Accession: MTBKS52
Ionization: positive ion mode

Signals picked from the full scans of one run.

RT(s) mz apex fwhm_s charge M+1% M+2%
1146 117.935 3.6e1 4 - - -
1146 182.975 1.4e1 3 - - -
1146 172.971 5.1e0 5 - - -
1147 184.985 6.2e0 3 - - -
1148 146.940 2.1e1 3 - - -
1148 114.972 1.5e1 11 - - -
1148 105.934 5.1e0 4 - - -
1149 159.965 1.3e1 11 - - -
1149 154.961 5.1e0 3 - - -
1150 130.970 3.0e1 5 - - -
1150 115.976 5.1e0 6 - - -
1151 116.943 7.1e0 2 - - -
1151 156.959 6.1e0 6 - - -
1151 139.030 6.1e0 6 - - -
1151 193.928 7.5e0 3 - - -
1152 147.063 3.0e0 4 - - -
1152 146.935 1.6e1 4 - - -
1153 161.943 4.1e0 4 - - -
1153 101.971 4.4e0 4 - - -
1154 111.970 8.1e0 9 - - -
1154 408.796 1.0e1 4 - - -
1155 117.935 3.5e1 8 - - -
1155 143.957 3.2e1 9 - - -
1155 259.882 3.0e0 4 - - -
1155 163.942 2.4e1 6 - - -
1155 142.960 1.9e1 6 - - -
1156 124.957 2.0e0 4 - - -
1157 111.975 4.1e0 3 - - -
1157 102.008 4.1e0 3 - - -
1157 106.988 3.0e0 3 - - -
1157 162.965 2.0e0 4 - - -
1159 118.944 3.3e1 13 - - -
1159 241.877 1.0e1 8 - - -
1159 149.960 6.1e0 6 - - -
1159 144.941 5.1e0 3 - - -
1159 101.973 3.0e0 3 - - -
1160 117.939 3.3e1 5 - - -
1160 143.961 2.8e1 8 - - -
1160 106.992 6.1e0 7 - - -
1161 179.074 4.1e0 5 - - -
1162 453.792 1.0e1 3 - - -
1162 111.979 4.1e0 4 - - -
1163 139.027 7.1e0 4 - - -
1163 114.970 1.4e1 5 - - -
1163 149.029 6.1e0 3 - - -
1164 146.938 2.0e1 5 - - -
1165 412.777 4.1e0 3 - - -
1165 156.970 8.9e0 5 - - -
1166 139.957 1.0e1 8 - - -
1166 303.884 7.1e0 6 - - -
1167 142.961 2.1e1 4 - - -
